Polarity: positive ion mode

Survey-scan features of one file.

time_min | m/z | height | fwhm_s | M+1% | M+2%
14.20 | 156.993 | 9.1e0 | 8 | - | -
14.21 | 186.988 | 3.4e1 | 18 | - | -
14.22 | 531.407 | 2.1e1 | 5 | - | -
14.22 | 520.501 | 8.1e0 | 4 | - | -
14.22 | 715.192 | 7.5e0 | 6 | - | -
14.22 | 674.655 | 5.1e0 | 5 | - | -
14.22 | 100.015 | 1.9e1 | 19 | - | -
14.22 | 537.208 | 1.1e1 | 5 | - | -
14.22 | 256.919 | 8.8e0 | 4 | - | -
14.23 | 286.924 | 1.2e1 | 5 | - | -
14.24 | 141.965 | 3.2e1 | 5 | - | -
14.24 | 290.616 | 1.6e1 | 9 | - | -
14.24 | 659.519 | 6.1e0 | 5 | - | -
14.24 | 579.201 | 5.8e0 | 3 | - | -
14.25 | 531.420 | 2.3e1 | 4 | - | -
14.25 | 270.605 | 1.6e1 | 5 | - | -
14.25 | 101.016 | 1.1e1 | 4 | - | -
14.25 | 566.582 | 1.0e1 | 4 | - | -
14.26 | 142.995 | 2.5e1 | 19 | - | -
14.26 | 284.923 | 2.3e1 | 8 | - | -
14.26 | 101.971 | 9.1e0 | 4 | - | -
14.26 | 282.921 | 8.1e0 | 3 | - | -
14.26 | 102.093 | 4.1e0 | 6 | - | -
14.27 | 575.424 | 7.1e0 | 5 | - | -
14.27 | 596.630 | 6.1e0 | 4 | - | -
14.27 | 570.480 | 1.6e1 | 5 | - | -
14.27 | 302.985 | 1.1e1 | 6 | - | -
14.27 | 124.962 | 9.1e0 | 5 | - | -
14.27 | 450.418 | 5.8e0 | 4 | - | -
14.29 | 141.003 | 3.6e1 | 9 | - | -
14.29 | 115.973 | 2.7e1 | 11 | - | -
14.29 | 144.989 | 2.0e1 | 7 | - | -
14.30 | 526.445 | 2.2e1 | 4 | - | -
14.30 | 241.890 | 2.0e1 | 8 | - | -
14.30 | 641.120 | 1.6e1 | 4 | - | -
14.30 | 685.127 | 9.1e0 | 5 | - | -
14.30 | 128.955 | 5.1e0 | 6 | - | -
14.31 | 452.407 | 1.1e1 | 4 | - | -
14.31 | 144.961 | 8.6e0 | 3 | - | -
14.31 | 544.471 | 4.1e0 | 3 | - | -
14.32 | 312.270 | 1.3e1 | 6 | - | -
14.32 | 100.961 | 1.1e1 | 4 | - | -
14.32 | 337.290 | 5.1e0 | 4 | - | -
14.32 | 124.968 | 4.1e0 | 3 | - | -
14.33 | 141.962 | 2.3e1 | 5 | - | -
14.33 | 639.158 | 1.2e1 | 4 | - | -
14.33 | 102.136 | 1.0e1 | 3 | - | -
14.33 | 112.972 | 6.1e0 | 4 | - | -
14.33 | 161.978 | 6.1e0 | 3 | - | -
14.33 | 115.969 | 2.6e1 | 4 | - | -
14.33 | 467.278 | 2.4e1 | 8 | - | -
14.33 | 507.281 | 2.4e1 | 7 | - | -
14.33 | 483.280 | 1.6e1 | 4 | - | -
14.34 | 311.269 | 4.4e1 | 2 | - | -
14.34 | 100.013 | 1.6e1 | 3 | - | -
14.34 | 355.298 | 9.1e0 | 4 | - | -
14.34 | 188.987 | 8.1e0 | 5 | - | -
14.35 | 141.989 | 3.4e1 | 8 | - | -
14.35 | 592.600 | 9.4e0 | 3 | - | -
14.35 | 550.550 | 7.1e0 | 3 | - | -
14.35 | 394.361 | 5.1e0 | 5 | - | -
14.37 | 448.274 | 4.2e1 | 4 | - | -
14.37 | 492.473 | 1.0e1 | 9 | - | -
14.37 | 590.569 | 7.1e0 | 7 | - | -
14.37 | 285.915 | 4.1e0 | 4 | - | -
14.38 | 564.570 | 1.1e1 | 3 | - | -
14.38 | 641.134 | 8.1e0 | 4 | - | -
14.38 | 377.338 | 8.0e0 | 3 | - | -
14.38 | 117.974 | 7.9e0 | 7 | - | -
14.38 | 114.017 | 7.9e0 | 10 | - | -
14.38 | 602.574 | 5.1e0 | 3 | - | -
14.38 | 182.969 | 4.2e1 | 9 | - | -
14.38 | 110.020 | 1.5e1 | 7 | - | -
14.38 | 566.575 | 9.1e0 | 4 | - | -
14.38 | 154.961 | 7.1e0 | 3 | - | -
14.38 | 102.096 | 7.1e0 | 5 | - | -
14.38 | 593.576 | 5.1e0 | 5 | - | -
14.40 | 241.897 | 2.0e1 | 7 | - | -
14.40 | 538.204 | 4.1e0 | 6 | - | -
14.41 | 464.443 | 6.1e0 | 5 | - | -
14.41 | 565.566 | 6.1e0 | 5 | - | -
14.41 | 496.515 | 5.5e0 | 5 | - | -
14.41 | 102.517 | 5.1e0 | 7 | - | -
14.41 | 470.493 | 5.1e0 | 5 | - | -
14.42 | 313.919 | 1.5e1 | 4 | - | -
14.43 | 496.428 | 7.1e0 | 4 | - | -
14.43 | 687.119 | 5.7e0 | 5 | - | -
14.43 | 140.472 | 5.1e0 | 6 | - | -
14.44 | 480.471 | 1.0e1 | 5 | - | -
14.44 | 114.023 | 1.0e1 | 5 | - | -
14.44 | 433.235 | 9.1e0 | 4 | - | -
14.44 | 536.526 | 9.1e0 | 5 | - | -
14.44 | 311.270 | 3.7e1 | 4 | - | -
14.44 | 102.131 | 1.2e1 | 9 | - | -
14.44 | 482.391 | 8.1e0 | 4 | - | -
14.44 | 125.979 | 5.5e0 | 4 | - | -
14.44 | 598.496 | 5.1e0 | 5 | - | -
14.45 | 145.961 | 2.7e1 | 24 | - | -
14.45 | 101.015 | 1.3e1 | 6 | - | -
14.46 | 505.263 | 4.1e1 | 8 | - | -
14.46 | 186.986 | 3.8e1 | 11 | - | -
14.46 | 141.989 | 3.4e1 | 3 | - | -
14.46 | 302.988 | 2.3e1 | 11 | - | -
14.46 | 483.282 | 1.8e1 | 8 | - | -
14.46 | 100.963 | 6.1e0 | 6 | - | -
14.48 | 241.894 | 2.1e1 | 6 | - | -
14.48 | 312.278 | 1.2e1 | 3 | - | -
14.48 | 466.444 | 1.2e1 | 4 | - | -
14.49 | 223.999 | 3.6e1 | 5 | - | -
14.49 | 313.912 | 1.1e1 | 6 | - | -
14.49 | 117.967 | 1.0e1 | 8 | - | -
14.49 | 608.633 | 7.2e0 | 3 | - | -
14.49 | 172.991 | 6.1e0 | 5 | - | -
14.49 | 610.663 | 6.1e0 | 4 | - | -
14.49 | 494.481 | 1.4e1 | 6 | - | -
14.49 | 153.953 | 4.1e0 | 6 | - | -
14.50 | 314.290 | 2.3e1 | 11 | - | -
14.50 | 142.998 | 1.7e1 | 4 | - | -
14.50 | 584.236 | 4.1e0 | 4 | - | -
14.51 | 101.076 | 2.5e1 | 15 | - | -
14.51 | 101.510 | 1.4e1 | 2 | - | -
14.51 | 452.429 | 1.0e1 | 4 | - | -
14.52 | 113.966 | 1.0e1 | 6 | - | -
14.52 | 352.328 | 8.1e0 | 4 | - | -
14.52 | 273.170 | 6.1e0 | 3 | - | -
14.53 | 115.972 | 2.1e1 | 10 | - | -
14.53 | 113.972 | 1.3e1 | 9 | - | -
14.53 | 927.253 | 1.2e1 | 6 | - | -
14.54 | 110.024 | 1.8e1 | 15 | - | -
14.54 | 256.926 | 1.3e1 | 6 | - | -
14.54 | 101.013 | 1.3e1 | 12 | - | -
14.54 | 291.901 | 6.8e0 | 4 | - | -
14.54 | 174.967 | 6.1e0 | 4 | - | -
14.54 | 530.481 | 6.1e0 | 4 | - | -
14.55 | 534.509 | 1.2e1 | 3 | - | -
14.55 | 716.201 | 7.1e0 | 5 | - | -
14.55 | 685.125 | 6.1e0 | 5 | - | -
14.57 | 144.986 | 1.5e1 | 10 | - | -
14.57 | 338.348 | 1.3e1 | 4 | - | -
14.57 | 506.264 | 9.1e0 | 5 | - | -
14.57 | 514.542 | 6.1e0 | 4 | - | -
14.58 | 520.496 | 1.4e1 | 6 | - | -
14.58 | 506.486 | 1.1e1 | 7 | - | -
14.58 | 102.511 | 5.1e0 | 6 | - | -
14.59 | 141.965 | 2.7e1 | 6 | - | -
14.59 | 608.638 | 1.3e1 | 4 | - | -
14.59 | 590.571 | 1.1e1 | 4 | - | -
14.59 | 137.973 | 9.1e0 | 5 | - | -
14.59 | 486.315 | 7.1e0 | 3 | - | -
14.59 | 481.463 | 6.1e0 | 3 | - | -
14.59 | 525.536 | 5.6e0 | 5 | - | -
14.60 | 505.262 | 3.4e1 | 10 | - | -
14.60 | 186.989 | 2.6e1 | 12 | - | -
14.60 | 145.964 | 1.9e1 | 3 | - | -
14.61 | 480.465 | 2.4e1 | 4 | - | -
14.61 | 102.131 | 1.2e1 | 8 | - | -
14.61 | 291.626 | 1.1e1 | 6 | - | -
14.61 | 101.967 | 6.1e0 | 3 | - | -
14.61 | 282.914 | 5.1e0 | 5 | - | -
14.62 | 117.964 | 1.0e1 | 6 | - | -
14.63 | 245.886 | 2.3e1 | 7 | - | -
14.63 | 115.967 | 2.1e1 | 10 | - | -
14.63 | 606.602 | 1.3e1 | 8 | - | -
14.63 | 100.961 | 1.1e1 | 3 | - | -
14.63 | 183.971 | 9.1e0 | 5 | - | -
14.65 | 659.303 | 2.2e1 | 4 | - | -
14.65 | 142.997 | 2.0e1 | 3 | - | -
14.65 | 588.569 | 9.1e0 | 3 | - | -
14.65 | 154.970 | 4.1e0 | 4 | - | -
14.65 | 928.220 | 4.1e0 | 7 | - | -
14.65 | 101.509 | 1.6e1 | 6 | - | -
14.66 | 245.889 | 2.9e1 | 6 | - | -
14.66 | 102.090 | 5.1e0 | 5 | - | -
14.67 | 467.290 | 1.7e1 | 6 | - | -
14.67 | 483.297 | 1.4e1 | 5 | - | -
14.67 | 541.578 | 1.3e1 | 6 | - | -
14.68 | 654.355 | 2.1e1 | 3 | - | -
14.68 | 523.510 | 9.1e0 | 5 | - | -
14.68 | 149.028 | 8.1e0 | 8 | - | -
14.68 | 682.375 | 7.1e0 | 3 | - | -
14.69 | 241.892 | 1.6e1 | 3 | - | -
14.69 | 550.547 | 1.6e1 | 6 | - | -
14.69 | 492.450 | 1.1e1 | 5 | - | -
14.69 | 604.589 | 1.0e1 | 2 | - | -
14.69 | 626.655 | 8.1e0 | 4 | - | -
14.69 | 493.478 | 6.1e0 | 4 | - | -
14.70 | 641.137 | 1.2e1 | 6 | - | -
14.70 | 101.970 | 6.1e0 | 3 | - | -
14.71 | 271.106 | 1.8e1 | 4 | - | -
14.71 | 534.499 | 1.5e1 | 7 | - | -
14.71 | 451.796 | 7.1e0 | 2 | - | -
14.71 | 224.000 | 3.0e1 | 5 | - | -
14.71 | 101.078 | 2.5e1 | 8 | - | -
14.71 | 555.566 | 9.6e0 | 5 | - | -
14.71 | 504.471 | 8.1e0 | 4 | - | -
14.71 | 611.639 | 7.1e0 | 4 | - | -
14.72 | 448.270 | 2.8e1 | 5 | - | -
14.72 | 494.821 | 7.1e0 | 4 | - | -
14.72 | 422.374 | 6.1e0 | 3 | - | -
14.73 | 144.995 | 2.2e1 | 4 | - | -
14.73 | 508.501 | 1.7e1 | 7 | - | -
14.73 | 137.969 | 1.1e1 | 9 | - | -
14.74 | 449.275 | 2.1e1 | 4 | - | -
14.75 | 541.203 | 3.4e1 | 6 | - | -
14.75 | 604.602 | 1.6e1 | 5 | - | -
14.75 | 558.500 | 9.1e0 | 3 | - | -
14.75 | 602.570 | 9.1e0 | 7 | - | -
14.75 | 588.548 | 8.1e0 | 6 | - | -
14.75 | 544.496 | 5.1e0 | 4 | - | -
14.76 | 522.505 | 1.7e1 | 4 | - | -
14.76 | 138.979 | 1.1e1 | 3 | - | -
14.76 | 157.000 | 6.8e0 | 5 | - | -
14.76 | 286.918 | 2.0e1 | 3 | - | -
14.76 | 101.513 | 1.4e1 | 6 | - | -
14.76 | 102.099 | 1.0e1 | 5 | - | -
14.76 | 270.600 | 7.6e0 | 5 | - | -
14.76 | 456.471 | 7.1e0 | 3 | - | -
14.76 | 302.897 | 6.6e0 | 3 | - | -
14.77 | 538.553 | 1.4e1 | 5 | - | -
14.77 | 117.962 | 8.1e0 | 5 | - | -
14.78 | 110.021 | 1.9e1 | 11 | - | -
14.78 | 537.522 | 9.1e0 | 5 | - | -
14.79 | 572.530 | 8.1e0 | 3 | - | -
14.79 | 658.554 | 6.1e0 | 6 | - | -
14.79 | 751.522 | 4.1e0 | 3 | - | -
14.81 | 508.486 | 2.0e1 | 7 | - | -
14.81 | 552.555 | 1.6e1 | 5 | - | -
14.81 | 453.780 | 1.3e1 | 2 | - | -
14.81 | 128.959 | 4.1e0 | 4 | - | -
14.82 | 594.605 | 1.8e1 | 6 | - | -
14.82 | 562.535 | 1.6e1 | 4 | - | -
14.82 | 558.512 | 1.5e1 | 4 | - | -
14.82 | 466.446 | 1.2e1 | 4 | - | -
14.83 | 115.973 | 2.5e1 | 10 | - | -
14.83 | 534.516 | 1.6e1 | 5 | - | -
14.84 | 576.558 | 1.9e1 | 4 | - | -
14.84 | 304.995 | 1.2e1 | 6 | - | -
14.84 | 114.019 | 1.1e1 | 11 | - | -
14.85 | 144.989 | 2.5e1 | 5 | - | -
14.85 | 606.591 | 1.2e1 | 4 | - | -
14.85 | 614.570 | 1.0e1 | 3 | - | -
14.86 | 632.615 | 2.5e1 | 9 | - | -
14.86 | 578.578 | 2.3e1 | 5 | - | -
14.86 | 582.582 | 1.8e1 | 6 | - | -
14.86 | 138.983 | 1.8e1 | 6 | - | -
14.86 | 588.560 | 1.4e1 | 5 | - | -
14.86 | 715.211 | 1.3e1 | 3 | - | -
14.86 | 647.633 | 1.2e1 | 5 | - | -
14.87 | 650.663 | 1.6e1 | 8 | - | -
14.87 | 154.973 | 1.3e1 | 4 | - | -
14.87 | 559.524 | 6.1e0 | 5 | - | -
14.87 | 664.689 | 1.2e1 | 3 | - | -
14.87 | 258.890 | 7.1e0 | 5 | - | -
14.88 | 448.261 | 1.2e1 | 6 | - | -
14.88 | 125.970 | 9.1e0 | 4 | - | -
14.89 | 567.570 | 1.5e1 | 4 | - | -
14.89 | 311.268 | 1.4e1 | 3 | - | -
14.89 | 182.198 | 1.1e1 | 8 | - | -
14.90 | 256.922 | 1.9e1 | 5 | - | -
14.90 | 270.103 | 1.8e1 | 4 | - | -
14.90 | 165.993 | 1.8e1 | 7 | - | -
14.90 | 574.553 | 1.1e1 | 9 | - | -
14.90 | 716.229 | 6.1e0 | 5 | - | -
14.91 | 592.598 | 1.5e1 | 9 | - | -
14.91 | 246.889 | 1.3e1 | 4 | - | -
14.91 | 570.482 | 1.1e1 | 5 | - | -
14.91 | 661.642 | 1.0e1 | 4 | - | -
14.91 | 466.256 | 7.5e0 | 4 | - | -
14.91 | 514.567 | 7.1e0 | 4 | - | -
14.92 | 494.480 | 2.3e1 | 7 | - | -
14.92 | 562.531 | 1.5e1 | 4 | - | -
14.92 | 618.617 | 1.5e1 | 4 | - | -
14.92 | 625.667 | 1.1e1 | 5 | - | -
14.92 | 112.115 | 5.1e0 | 5 | - | -
14.93 | 102.132 | 2.0e1 | 6 | - | -
14.93 | 546.513 | 1.7e1 | 4 | - | -
14.93 | 453.793 | 1.5e1 | 5 | - | -
14.93 | 604.607 | 1.5e1 | 5 | - | -
14.94 | 576.565 | 1.3e1 | 4 | - | -
14.94 | 558.533 | 1.2e1 | 4 | - | -
14.94 | 525.549 | 1.0e1 | 5 | - | -
14.94 | 662.657 | 1.0e1 | 5 | - | -
14.94 | 109.522 | 6.1e0 | 6 | - | -
14.94 | 110.950 | 5.1e0 | 4 | - | -
14.95 | 480.468 | 1.5e1 | 6 | - | -
14.96 | 144.990 | 3.2e1 | 6 | - | -
14.96 | 524.519 | 2.2e1 | 3 | - | -
14.96 | 572.540 | 1.0e1 | 4 | - | -
14.97 | 522.504 | 2.3e1 | 9 | - | -
14.97 | 552.548 | 1.8e1 | 5 | - | -
14.97 | 650.671 | 1.8e1 | 9 | - | -
14.97 | 100.960 | 1.1e1 | 3 | - | -
14.98 | 507.276 | 3.0e1 | 8 | - | -
14.98 | 608.628 | 2.1e1 | 6 | - | -
14.98 | 101.969 | 1.9e1 | 3 | - | -
14.98 | 124.973 | 1.3e1 | 5 | - | -
14.98 | 583.594 | 5.2e0 | 3 | - | -
14.99 | 182.202 | 1.3e1 | 4 | - | -
14.99 | 466.436 | 1.3e1 | 7 | - | -
14.99 | 282.293 | 1.3e1 | 4 | - | -
14.99 | 111.957 | 7.1e0 | 5 | - | -
14.99 | 188.993 | 7.1e0 | 4 | - | -
15.00 | 313.281 | 4.3e1 | 3 | - | -
15.00 | 508.497 | 3.3e1 | 9 | - | -
15.00 | 156.996 | 1.5e1 | 12 | - | -
15.00 | 258.925 | 1.1e1 | 6 | - | -
15.00 | 185.998 | 1.1e1 | 3 | - | -
15.00 | 563.540 | 1.0e1 | 3 | - | -
15.00 | 391.297 | 8.1e0 | 9 | - | -
15.01 | 582.597 | 1.6e1 | 6 | - | -
15.01 | 574.535 | 1.5e1 | 5 | - | -
15.01 | 159.982 | 7.1e0 | 3 | - | -
15.01 | 111.712 | 6.1e0 | 6 | - | -
15.02 | 241.892 | 2.6e1 | 5 | - | -
15.02 | 167.994 | 1.3e1 | 5 | - | -
15.02 | 102.507 | 8.9e0 | 11 | - | -
15.02 | 682.160 | 6.1e0 | 5 | - | -
15.03 | 142.996 | 3.5e1 | 10 | - | -
15.03 | 522.512 | 2.3e1 | 4 | - | -
15.03 | 453.801 | 1.9e1 | 5 | - | -
15.03 | 494.828 | 1.4e1 | 2 | - | -
15.03 | 530.473 | 9.4e0 | 3 | - | -
15.03 | 470.485 | 9.2e0 | 6 | - | -
15.03 | 436.388 | 5.2e0 | 3 | - | -
15.04 | 535.501 | 1.5e1 | 6 | - | -
15.04 | 561.539 | 1.5e1 | 5 | - | -
15.04 | 547.511 | 9.1e0 | 8 | - | -
15.04 | 493.481 | 7.1e0 | 3 | - | -
15.05 | 664.685 | 1.4e1 | 6 | - | -
15.05 | 124.970 | 1.4e1 | 3 | - | -
15.05 | 601.538 | 6.1e0 | 4 | - | -
15.06 | 688.679 | 1.4e1 | 5 | - | -
15.06 | 558.522 | 1.3e1 | 4 | - | -
15.06 | 136.028 | 1.0e1 | 9 | - | -
15.07 | 554.575 | 2.9e1 | 4 | - | -
15.07 | 541.214 | 2.6e1 | 12 | - | -
15.07 | 244.897 | 2.3e1 | 4 | - | -
15.07 | 494.812 | 1.8e1 | 3 | - | -
15.07 | 672.652 | 1.0e1 | 4 | - | -
15.07 | 668.701 | 9.1e0 | 2 | - | -
15.08 | 186.990 | 4.4e1 | 5 | - | -
15.08 | 447.263 | 9.1e0 | 4 | - | -
15.08 | 573.532 | 8.1e0 | 6 | - | -
15.09 | 109.523 | 8.1e0 | 4 | - | -
15.09 | 574.543 | 2.5e1 | 3 | - | -
15.09 | 596.625 | 2.4e1 | 5 | - | -
15.09 | 525.520 | 1.5e1 | 4 | - | -
15.09 | 535.527 | 1.5e1 | 6 | - | -
15.10 | 606.601 | 2.9e1 | 15 | - | -
15.10 | 548.522 | 2.7e1 | 3 | - | -
15.10 | 504.470 | 1.8e1 | 4 | - | -
15.10 | 656.622 | 1.4e1 | 5 | - | -
15.10 | 102.089 | 1.0e1 | 4 | - | -
15.11 | 564.560 | 3.8e1 | 7 | - | -
15.11 | 496.494 | 3.1e1 | 4 | - | -
15.11 | 256.918 | 2.7e1 | 7 | - | -
15.11 | 580.592 | 2.5e1 | 5 | - | -
15.12 | 524.521 | 3.3e1 | 6 | - | -
15.12 | 592.587 | 2.9e1 | 3 | - | -
15.12 | 576.562 | 2.6e1 | 4 | - | -
15.12 | 510.518 | 2.5e1 | 4 | - | -
15.12 | 114.020 | 2.3e1 | 13 | - | -
15.12 | 113.519 | 1.9e1 | 5 | - | -
15.12 | 672.668 | 1.6e1 | 3 | - | -
15.12 | 533.503 | 1.0e1 | 5 | - | -
15.12 | 545.516 | 7.1e0 | 4 | - | -
15.13 | 512.526 | 2.4e1 | 3 | - | -
15.13 | 704.718 | 1.0e1 | 5 | - | -
15.13 | 643.607 | 1.0e1 | 3 | - | -
15.13 | 128.955 | 8.1e0 | 5 | - | -
15.14 | 550.539 | 3.0e1 | 5 | - | -
15.14 | 167.998 | 1.4e1 | 2 | - | -
15.14 | 615.570 | 1.1e1 | 6 | - | -
15.14 | 452.427 | 9.1e0 | 4 | - | -
15.15 | 165.997 | 3.9e1 | 27 | - | -
15.15 | 101.014 | 3.8e1 | 6 | - | -
15.15 | 566.574 | 3.1e1 | 10 | - | -
15.15 | 102.135 | 1.9e1 | 18 | - | -
15.15 | 495.461 | 1.1e1 | 4 | - | -
15.15 | 508.495 | 3.1e1 | 6 | - | -
15.15 | 616.597 | 2.3e1 | 4 | - | -
15.15 | 114.023 | 2.2e1 | 4 | - | -
15.15 | 579.587 | 2.2e1 | 4 | - | -
15.15 | 581.591 | 1.5e1 | 7 | - | -
15.15 | 454.444 | 1.4e1 | 6 | - | -
15.15 | 572.533 | 1.3e1 | 6 | - | -
15.15 | 125.976 | 9.1e0 | 3 | - | -
15.16 | 608.630 | 3.0e1 | 10 | - | -
15.16 | 592.597 | 2.8e1 | 6 | - | -
15.16 | 117.964 | 2.2e1 | 8 | - | -
15.16 | 621.624 | 1.3e1 | 16 | - | -
15.16 | 716.206 | 1.0e1 | 5 | - | -
15.17 | 578.578 | 2.9e1 | 12 | - | -
15.17 | 480.464 | 1.5e1 | 8 | - | -
15.17 | 497.511 | 1.2e1 | 6 | - | -
15.18 | 140.968 | 3.1e1 | 5 | - | -
15.18 | 560.544 | 2.8e1 | 6 | - | -
15.18 | 156.998 | 2.1e1 | 9 | - | -
15.18 | 100.963 | 2.0e1 | 12 | - | -
15.18 | 544.505 | 1.4e1 | 4 | - | -
